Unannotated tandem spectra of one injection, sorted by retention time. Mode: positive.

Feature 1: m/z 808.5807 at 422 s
```
(109.1015,39)
(121.1013,32)
(135.1166,28)
(146.9816,999)
(149.1321,10)
(247.2422,11)
(265.2524,39)
(467.2531,49)
(504.3401,12)
(603.5341,280)
(625.5155,354)
(749.5026,29)
```

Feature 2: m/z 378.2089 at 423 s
```
(126.9165,50)
(139.0204,53)
(226.8430,49)
(322.1184,52)
(335.1656,688)
(337.1822,999)
(339.8180,58)
(353.1750,108)
(355.1916,833)
```

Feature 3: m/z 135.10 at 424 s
```
(105.0705,71)
(107.0493,140)
(107.0858,999)
```

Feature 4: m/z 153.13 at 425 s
```
(101.0111,324)
(107.0858,251)
(109.1015,409)
(111.0443,49)
(111.0807,161)
(111.9685,682)
(117.9595,261)
(121.0284,44)
(125.0600,91)
(129.9787,218)
(135.1165,496)
(135.9695,83)
(140.9747,58)
(153.1273,999)
```

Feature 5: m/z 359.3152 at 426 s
```
(103.0759,64)
(109.1014,999)
(111.1168,285)
(123.1168,452)
(125.0947,37)
(137.1321,161)
(151.1474,47)
(203.8083,46)
(240.1543,43)
(267.2674,43)
(285.2794,209)
(341.3047,785)
(342.1717,45)
```

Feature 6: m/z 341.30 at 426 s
```
(109.1014,257)
(111.1168,95)
(113.1534,52)
(123.1168,68)
(239.7515,54)
(268.6992,54)
(271.9072,53)
(285.2779,106)
(341.3041,999)
```

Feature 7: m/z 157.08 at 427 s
```
(111.1172,14)
(115.9642,999)
(121.1012,20)
(129.0707,20)
(133.9747,198)
(139.1116,53)
(157.0835,622)
```

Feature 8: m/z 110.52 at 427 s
```
(102.9566,999)
(108.9585,809)
```

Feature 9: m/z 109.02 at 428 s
```
(103.1122,999)
```

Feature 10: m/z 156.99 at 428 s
```
(111.0805,25)
(111.1169,21)
(113.9640,18)
(115.9643,999)
(129.0698,15)
(133.9749,220)
(139.1116,68)
```

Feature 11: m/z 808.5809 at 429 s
```
(109.1015,42)
(111.1173,11)
(121.1011,23)
(123.1169,18)
(135.1167,30)
(146.9816,999)
(265.2523,47)
(467.2529,74)
(504.3445,18)
(603.5328,267)
(625.5157,389)
(749.5095,25)
```

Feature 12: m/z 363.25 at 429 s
```
(149.0232,999)
(219.1377,72)
(227.0909,148)
(231.1384,76)
(239.0909,310)
(243.1375,128)
(259.1322,119)
(261.1478,192)
(271.1320,170)
(275.1269,141)
(277.1420,233)
(289.1425,250)
(327.1942,314)
(345.2047,374)
```

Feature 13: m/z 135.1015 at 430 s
```
(105.0701,48)
(107.0490,154)
(107.0857,999)
(131.0467,41)
```

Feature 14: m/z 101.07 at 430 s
```
(101.0604,278)
(101.0713,999)
(101.0793,406)
(101.1074,35)
(101.1158,36)
```

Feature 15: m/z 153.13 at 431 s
```
(101.0112,271)
(107.0857,371)
(109.1017,343)
(111.0806,78)
(111.9686,786)
(117.9597,387)
(121.0285,76)
(125.0598,88)
(129.9789,226)
(135.0800,68)
(135.1167,430)
(135.9702,192)
(140.9757,75)
(153.1272,999)
```

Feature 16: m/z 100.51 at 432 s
```
(100.0760,999)
(100.1125,52)
(100.9570,11)
```

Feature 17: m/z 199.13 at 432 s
```
(100.0759,537)
(111.1170,494)
(196.9421,47)
(199.1304,999)
```

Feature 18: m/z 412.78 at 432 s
```
(125.0006,43)
(164.0309,38)
(176.1656,45)
(189.0152,54)
(193.8464,47)
(198.1216,42)
(301.1408,339)
(321.2093,436)
(339.2198,999)
(357.2299,173)
```

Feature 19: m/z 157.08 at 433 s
```
(111.0808,14)
(115.9643,999)
(116.9720,19)
(121.1012,16)
(131.0239,11)
(131.9736,13)
(133.9747,189)
(139.1112,12)
(157.0835,533)
```

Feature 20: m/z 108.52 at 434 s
```
(108.0810,999)
```

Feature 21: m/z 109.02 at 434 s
```
(109.0648,310)
(109.0764,999)
(109.1013,521)
```

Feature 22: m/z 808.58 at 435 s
```
(109.1014,37)
(111.1172,18)
(121.1013,27)
(123.1169,11)
(135.1169,26)
(146.9816,999)
(265.2524,61)
(467.2540,76)
(504.3449,18)
(603.5339,247)
(625.5158,361)
(749.5044,28)
```

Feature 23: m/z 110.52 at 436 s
```
(101.4423,163)
(102.9566,999)
```

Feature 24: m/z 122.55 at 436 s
```
(105.0335,999)
```

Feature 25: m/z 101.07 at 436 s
```
(100.9570,33)
(101.0605,329)
(101.0713,999)
(101.0793,486)
```

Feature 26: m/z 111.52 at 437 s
```
(100.9572,999)
(102.9566,544)
(104.9524,322)
(107.0127,368)
```

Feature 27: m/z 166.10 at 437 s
```
(115.9642,111)
(116.9722,22)
(124.0870,999)
(125.0709,94)
(138.0642,11)
(138.0795,10)
(142.9669,111)
(148.1116,119)
(166.0971,479)
```

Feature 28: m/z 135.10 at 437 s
```
(105.0701,156)
(107.0494,172)
(107.0857,999)
(109.0647,66)
(132.0024,39)
```

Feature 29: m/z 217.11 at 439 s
```
(101.0601,94)
(111.0442,458)
(129.0705,77)
(151.0965,49)
(155.0701,999)
(173.0807,906)
```

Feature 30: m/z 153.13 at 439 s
```
(100.0142,167)
(101.0112,556)
(107.0857,353)
(109.1015,253)
(111.0813,149)
(111.9687,535)
(112.0178,158)
(117.9597,727)
(118.9675,93)
(125.0603,88)
(135.1172,294)
(135.9698,302)
(140.9752,290)
(153.1272,999)
```

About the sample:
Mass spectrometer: qExactive
Run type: blank
Method: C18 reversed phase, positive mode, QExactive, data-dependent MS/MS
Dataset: Fermentation Festival Samples GNPS
